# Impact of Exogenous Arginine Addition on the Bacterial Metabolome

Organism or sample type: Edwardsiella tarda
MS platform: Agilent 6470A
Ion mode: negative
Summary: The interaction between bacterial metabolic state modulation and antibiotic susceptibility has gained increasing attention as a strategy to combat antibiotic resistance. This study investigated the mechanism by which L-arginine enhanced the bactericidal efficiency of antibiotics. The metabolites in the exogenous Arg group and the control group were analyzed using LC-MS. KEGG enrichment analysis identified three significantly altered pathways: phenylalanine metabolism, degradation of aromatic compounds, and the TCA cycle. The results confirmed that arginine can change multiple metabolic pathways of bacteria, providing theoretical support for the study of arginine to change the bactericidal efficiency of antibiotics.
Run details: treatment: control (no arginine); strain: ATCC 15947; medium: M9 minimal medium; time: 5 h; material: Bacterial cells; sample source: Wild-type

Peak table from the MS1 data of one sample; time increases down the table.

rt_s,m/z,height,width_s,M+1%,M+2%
354,332.0196,1.2e6,2,-,-
354,318.0398,1.0e6,2,-,-
354,413.0418,9.9e5,5,-,-
354,369.1312,9.2e5,6,-,-
354,296.9803,6.6e5,16,-,-
355,271.0006,3.3e6,31,-,-
355,234.9991,2.8e6,35,-,-
355,164.9958,1.9e6,38,-,-
355,185.0020,1.6e6,28,-,-
355,173.0235,1.6e6,4,-,-
355,496.9370,9.8e5,21,-,-
355,132.9413,8.4e5,42,-,-
355,161.0016,7.1e5,35,-,-
355,415.0406,6.4e5,14,-,-
355,336.9920,4.5e6,42,-,-
355,220.9836,3.5e6,39,-,-
355,184.9150,2.6e6,105,-,-
355,219.0040,2.5e6,26,-,-
355,197.0022,2.3e6,48,-,-
355,260.9798,1.9e6,7,-,-
355,243.0051,1.9e6,35,-,-
355,428.2048,1.7e6,5,-,-
355,347.0323,1.6e6,35,-,-
355,227.0118,1.3e6,29,-,-
355,411.1895,1.3e6,7,-,-
355,132.9894,1.3e6,46,-,-
355,259.0189,1.1e6,30,-,-
355,235.0191,1.1e6,29,-,-
355,151.0001,9.5e5,6,-,-
355,181.0069,9.4e5,16,-,-
355,390.0753,8.4e5,3,-,-
355,317.0419,7.1e5,17,-,-
356,307.0007,4.9e6,50,-,-
356,321.0166,4.1e6,38,-,-
356,367.0018,4.0e6,52,-,-
356,231.0044,3.7e6,20,-,-
356,248.9787,3.6e6,6,-,-
356,208.0948,3.3e6,5,-,-
356,232.9837,2.9e6,36,-,-
356,339.1031,2.9e6,4,-,-
356,348.0506,2.9e6,4,-,-
356,265.0100,2.5e6,42,-,-
356,319.0379,2.3e6,23,-,-
356,178.0499,2.3e6,4,-,-
356,307.0770,2.3e6,4,-,-
356,315.0267,2.2e6,32,-,-
356,193.0836,2.2e6,4,-,-
356,331.0362,2.1e6,6,-,-
356,335.0327,1.9e6,29,-,-
356,237.0348,1.6e6,29,-,-
356,217.1074,1.1e6,2,-,-
356,179.0115,1.1e6,31,-,-
356,301.0598,1.1e6,2,-,-
356,375.0643,1.0e6,2,-,-
356,267.0256,9.9e5,29,-,-
356,189.0161,5.0e6,4,-,-
356,217.0417,4.6e6,4,-,-
356,116.0493,4.3e6,4,-,-
356,295.0190,1.4e6,51,-,-
356,225.1126,1.2e6,4,-,-
356,122.0315,1.0e6,4,-,-
356,224.9786,8.5e5,8,-,-
356,225.0147,7.8e5,7,-,-
357,137.0596,3.1e6,4,-,-
357,322.0879,2.3e6,5,-,-
357,256.0587,1.7e6,4,-,-
357,183.1017,1.2e6,3,-,-
357,237.0146,1.2e6,32,-,-
357,227.0741,1.2e6,2,-,-
357,132.8666,6.9e5,5,-,-
357,393.0365,6.3e5,4,-,-
358,304.9858,2.9e6,44,-,-
358,282.1319,1.7e6,4,-,-
358,399.1782,9.7e5,5,-,-
358,173.1173,8.9e5,2,-,-
359,258.1706,1.1e6,4,-,-
359,382.1630,9.0e5,5,-,-
359,113.0066,6.7e5,6,-,-
360,521.2625,2.9e6,5,-,-
360,150.0007,2.2e6,4,-,-
360,179.0340,4.6e6,5,-,-
360,218.9857,4.6e6,8,-,-
360,208.9834,2.8e6,20,-,-
360,247.0202,1.8e6,13,-,-
361,297.0375,3.6e6,3,-,-
361,245.0018,3.6e6,22,-,-
361,483.0271,1.2e6,62,-,-
361,284.9726,1.0e6,2,-,-
362,302.9844,4.7e6,5,-,-
362,281.9464,3.8e6,4,-,-
362,348.9915,3.7e6,29,-,-
362,272.9967,3.6e6,32,-,-
362,177.0546,2.4e6,4,-,-
362,340.9863,2.1e6,7,-,-
362,352.9859,2.0e6,59,-,-
362,181.0860,1.3e6,4,-,-
362,267.9672,1.2e6,3,-,-
362,366.9295,1.1e6,2,-,-
362,328.9033,1.1e6,100,-,-
362,194.9821,9.8e5,2,-,-
362,408.9737,8.7e5,2,-,-
362,279.0254,8.4e5,28,-,-
362,230.9857,5.0e6,14,-,-
362,365.0233,3.1e6,35,-,-
362,351.0441,1.6e6,27,-,-
362,159.1015,1.4e6,4,-,-
362,344.9801,1.3e6,21,-,-
362,407.0328,1.3e6,55,-,-
362,182.1176,1.2e6,2,-,-
362,379.0386,1.2e6,30,-,-
362,129.0180,7.2e5,10,-,-
363,242.9857,4.5e6,24,-,-
363,279.0061,4.4e6,28,-,-
363,293.0218,1.1e6,30,-,-
363,492.2364,9.3e5,3,-,-
363,515.0348,8.2e5,12,-,-
363,286.9762,1.8e6,5,-,-
364,284.9974,4.4e6,60,-,-
364,399.0079,3.9e6,53,-,-
364,222.9990,3.4e6,38,-,-
364,252.9900,3.4e6,33,-,-
364,431.0145,3.3e6,49,-,-
364,260.9961,2.6e6,30,-,-
364,145.0858,1.9e6,4,-,-
364,251.0105,1.6e6,31,-,-
364,477.0370,1.6e6,43,-,-
364,369.2390,1.5e6,3,-,-
364,260.9159,1.1e6,43,-,-
364,519.0087,1.0e6,18,-,-
364,301.0474,1.0e6,20,-,-
364,113.0067,8.3e5,5,-,-
364,399.0457,7.3e5,8,-,-
364,140.0340,6.9e5,5,-,-
365,383.0139,4.8e6,37,-,-
365,236.9948,4.5e6,24,-,-
365,152.0342,3.9e6,4,-,-
365,369.0350,3.7e6,24,-,-
365,206.9877,3.6e6,10,-,-
365,332.9977,3.4e6,44,-,-
365,353.0234,3.1e6,32,-,-
365,216.9884,3.0e6,24,-,-
365,267.0057,2.9e6,36,-,-
365,413.0241,2.7e6,49,-,-
365,384.9925,2.6e6,50,-,-
365,255.0055,2.5e6,39,-,-
365,385.0298,2.3e6,34,-,-
365,293.0035,2.0e6,45,-,-
365,207.9668,1.9e6,94,-,-
365,427.0398,1.4e6,36,-,-
365,327.0249,1.3e6,46,-,-
365,365.8875,1.2e6,31,-,-
365,367.0387,1.1e6,30,-,-
365,359.0320,1.0e6,31,-,-
365,465.0369,9.7e5,32,-,-
365,357.9214,9.3e5,20,-,-
365,368.9806,8.2e5,4,-,-
365,291.0255,7.5e5,25,-,-
365,394.8900,7.1e5,4,-,-
365,390.9837,6.7e5,4,-,-
365,224.9950,3.9e6,23,-,-
365,277.0096,2.0e6,36,-,-
365,291.0824,1.8e6,2,-,-
365,140.9945,9.1e5,28,-,-
366,300.9911,4.3e6,45,-,-
366,275.0535,2.7e6,4,-,-
366,292.9852,2.5e6,47,-,-
366,317.0219,1.9e6,35,-,-
366,297.0159,1.7e6,44,-,-
366,343.0392,9.8e5,4,-,-
366,245.0201,7.6e5,4,-,-
366,265.1078,1.2e6,2,-,-
367,254.9857,3.5e6,26,-,-
367,311.0122,2.8e6,29,-,-
367,411.0261,1.7e6,39,-,-
367,349.0286,1.7e6,33,-,-
368,303.0066,3.4e6,38,-,-
368,347.0131,2.3e6,42,-,-
368,383.0499,1.1e6,19,-,-
368,323.9942,1.0e6,2,-,-
368,533.0254,9.3e5,18,-,-
368,371.0139,4.3e6,36,-,-
368,248.9950,3.7e6,28,-,-
368,299.0260,3.4e6,8,-,-
368,335.0131,3.0e6,38,-,-
368,211.0178,1.0e6,34,-,-
368,455.0335,9.8e5,60,-,-
368,555.0287,8.6e5,14,-,-
368,112.9623,8.0e5,10,-,-
368,333.0537,7.5e5,5,-,-
369,294.9818,5.0e6,6,-,-
369,296.1475,4.6e6,4,-,-
369,324.9915,4.3e6,42,-,-
369,262.9938,4.3e6,30,-,-
369,269.0015,3.9e6,25,-,-
369,415.0203,3.8e6,36,-,-
369,295.0001,3.1e6,36,-,-
369,238.9940,2.9e6,34,-,-
369,338.0123,2.3e6,4,-,-
369,250.1420,2.0e6,4,-,-
369,292.0067,2.0e6,4,-,-
369,324.0328,1.8e6,3,-,-
369,249.0147,1.6e6,33,-,-
369,159.1015,1.4e6,3,-,-
369,275.0127,1.3e6,50,-,-
369,269.0212,1.2e6,27,-,-
369,322.9770,1.2e6,8,-,-
369,459.0467,1.1e6,32,-,-
369,214.0867,1.0e6,2,-,-
369,391.0388,7.5e5,18,-,-
369,402.0084,7.2e5,5,-,-
369,326.9881,4.7e6,30,-,-
369,240.9898,3.3e6,37,-,-
369,288.9912,2.7e6,36,-,-
369,306.9820,1.7e6,36,-,-
369,284.9807,1.5e6,15,-,-
369,261.0153,1.5e6,42,-,-
369,501.0180,1.2e6,63,-,-
369,505.0312,9.9e5,54,-,-
369,247.0536,9.4e5,4,-,-
369,163.0390,9.3e5,3,-,-
370,283.0006,3.8e6,46,-,-
370,331.0008,3.1e6,51,-,-
370,287.0119,3.0e6,35,-,-
370,363.0070,2.9e6,54,-,-
370,386.9890,2.9e6,42,-,-
370,397.0295,2.5e6,35,-,-
370,401.0412,2.1e6,26,-,-
370,339.1806,2.1e6,3,-,-
370,263.0117,2.0e6,42,-,-
370,417.0360,1.6e6,33,-,-
370,411.0454,1.1e6,27,-,-
371,419.0321,3.9e6,27,-,-
371,203.0318,3.7e6,5,-,-
371,429.0360,2.2e6,29,-,-
371,495.0278,1.9e6,40,-,-
371,309.0157,1.5e6,38,-,-
371,340.1527,1.4e6,3,-,-
371,378.9826,9.0e5,49,-,-
371,135.0439,4.1e6,6,-,-
371,298.9943,2.9e6,60,-,-
371,216.1023,2.8e6,4,-,-
371,246.9807,2.3e6,11,-,-
371,270.1709,1.5e6,3,-,-
371,325.0285,1.0e6,43,-,-
372,223.0970,4.7e6,4,-,-
372,354.9828,2.1e6,45,-,-
372,396.8906,1.0e6,17,-,-
372,463.0215,2.6e6,43,-,-
372,310.9944,2.2e6,49,-,-
372,197.0195,1.2e6,2,-,-
372,509.0431,1.1e6,25,-,-
372,460.1060,8.6e5,2,-,-
373,199.0968,3.0e6,4,-,-
373,267.0849,1.6e6,3,-,-
373,449.0426,1.2e6,36,-,-
373,436.9696,1.1e6,6,-,-
373,393.0353,9.2e5,21,-,-
373,310.9769,9.1e5,4,-,-
373,113.0066,8.1e5,7,-,-
374,209.0941,4.5e6,4,-,-
374,416.9987,3.1e6,54,-,-
374,365.0038,3.1e6,42,-,-
374,315.0069,3.0e6,47,-,-
374,380.9978,2.6e6,53,-,-
374,393.0171,2.4e6,52,-,-
374,415.0562,8.9e5,12,-,-
374,320.9973,4.4e6,32,-,-
374,329.0031,3.8e6,27,-,-
374,361.0099,3.5e6,39,-,-
374,385.0101,3.5e6,37,-,-
374,447.0268,3.2e6,35,-,-
374,403.0201,3.1e6,41,-,-
374,445.0108,2.8e6,43,-,-
374,427.0200,2.4e6,39,-,-
374,313.0098,2.4e6,48,-,-
374,345.0159,2.4e6,48,-,-
374,343.0188,2.4e6,33,-,-
374,375.0264,1.6e6,51,-,-
374,388.9853,1.4e6,54,-,-
374,381.0350,1.3e6,32,-,-
374,339.0241,1.2e6,45,-,-
374,301.0283,9.2e5,12,-,-
374,496.9371,8.7e5,2,-,-
375,322.9935,3.5e6,41,-,-
375,395.0134,2.9e6,47,-,-
375,327.0063,2.5e6,39,-,-
375,290.9873,2.4e6,41,-,-
375,399.0256,2.3e6,36,-,-
375,461.0430,1.5e6,33,-,-
375,409.0295,1.5e6,38,-,-
375,523.0214,1.2e6,56,-,-
375,207.1019,7.9e5,2,-,-
375,281.0019,3.7e6,26,-,-
375,278.9871,3.2e6,17,-,-
375,304.0066,1.3e6,4,-,-
375,279.0658,1.1e6,3,-,-
376,229.0086,2.5e6,37,-,-
376,350.0122,2.2e6,4,-,-
376,336.0330,1.4e6,4,-,-
376,368.9795,8.9e5,5,-,-
376,414.9834,8.5e5,27,-,-
376,453.0357,8.3e5,38,-,-
377,316.9858,2.9e6,21,-,-
377,367.0194,2.8e6,36,-,-
377,270.9810,1.9e6,33,-,-
377,483.0445,1.8e6,30,-,-
377,507.0273,1.4e6,49,-,-
377,322.9771,1.2e6,8,-,-
377,260.9792,1.1e6,10,-,-
377,390.9832,8.4e5,4,-,-
377,252.9030,7.4e5,2,-,-
377,312.9728,4.0e6,5,-,-
377,353.0038,3.8e6,40,-,-
377,417.0165,3.3e6,37,-,-
377,344.9971,3.1e6,38,-,-
377,449.0052,3.0e6,50,-,-
377,312.9912,2.7e6,43,-,-
377,307.0178,2.1e6,30,-,-
377,379.0197,2.1e6,42,-,-
377,436.9859,1.8e6,48,-,-
377,408.1400,1.4e6,2,-,-
377,402.9831,1.2e6,48,-,-
377,252.0730,1.2e6,4,-,-
377,305.0975,1.2e6,2,-,-
377,383.0315,1.0e6,40,-,-
377,514.8927,8.7e5,2,-,-
378,237.1103,4.7e6,4,-,-
378,451.0386,3.0e6,29,-,-
378,266.9862,2.6e6,33,-,-
378,478.9952,1.3e6,59,-,-
378,577.0311,1.2e6,29,-,-
378,539.0150,1.1e6,41,-,-
378,296.9808,1.0e6,6,-,-
378,374.9887,4.3e6,27,-,-
378,215.0319,2.3e6,4,-,-
378,359.0135,2.2e6,44,-,-
378,463.0392,1.3e6,36,-,-
378,249.9635,8.6e5,7,-,-
379,221.0812,4.1e6,4,-,-
379,147.0440,1.8e6,4,-,-
379,289.0689,1.3e6,3,-,-
379,361.0288,1.2e6,38,-,-
379,493.0487,1.1e6,24,-,-
380,305.0025,4.5e6,36,-,-
380,325.0089,2.9e6,38,-,-
380,342.9823,2.2e6,29,-,-
380,372.9911,1.9e6,50,-,-
380,467.0330,1.9e6,37,-,-
380,377.0230,1.8e6,39,-,-
380,282.9809,1.8e6,35,-,-
380,441.0176,1.7e6,55,-,-
380,214.1441,1.3e6,5,-,-
380,351.0257,1.1e6,66,-,-
380,455.0136,5.0e6,34,-,-
380,389.0045,4.5e6,36,-,-
380,487.0198,4.1e6,34,-,-
380,465.0172,3.9e6,38,-,-
380,451.0015,3.7e6,42,-,-
380,418.9953,3.6e6,42,-,-
380,346.9938,3.6e6,32,-,-
380,483.0078,3.3e6,41,-,-
380,439.0013,3.2e6,43,-,-
380,337.0094,3.1e6,38,-,-
380,453.0174,3.1e6,37,-,-
380,397.0101,3.0e6,41,-,-
380,497.0238,3.0e6,33,-,-
380,382.9947,2.6e6,43,-,-
380,463.0016,2.4e6,44,-,-
380,429.0167,2.3e6,45,-,-
380,479.0332,2.2e6,30,-,-
380,529.0303,2.2e6,33,-,-
380,419.0135,2.1e6,60,-,-
380,319.0178,2.1e6,31,-,-
380,427.0015,2.0e6,59,-,-
380,384.1787,2.0e6,3,-,-
380,431.0321,1.9e6,36,-,-
380,466.9954,1.8e6,54,-,-
380,459.0269,1.7e6,43,-,-
380,267.1210,1.7e6,3,-,-
380,521.0049,1.6e6,47,-,-
380,330.9819,1.5e6,39,-,-
380,491.0333,1.5e6,37,-,-
380,525.0182,1.4e6,47,-,-
380,410.9890,1.4e6,47,-,-
380,423.0270,1.2e6,56,-,-
380,539.0341,1.2e6,34,-,-
380,378.0025,1.1e6,4,-,-
380,413.0415,1.1e6,29,-,-
380,374.0131,9.1e5,5,-,-
380,575.0151,9.1e5,4,-,-
381,379.0006,3.9e6,42,-,-
381,469.0289,3.9e6,32,-,-
381,421.0108,3.8e6,38,-,-
381,280.9846,3.5e6,29,-,-
381,473.0039,3.4e6,38,-,-
381,406.9949,3.2e6,40,-,-
381,338.9879,3.2e6,37,-,-
381,413.0044,2.9e6,46,-,-
381,481.0116,2.5e6,41,-,-
381,350.9881,2.4e6,42,-,-
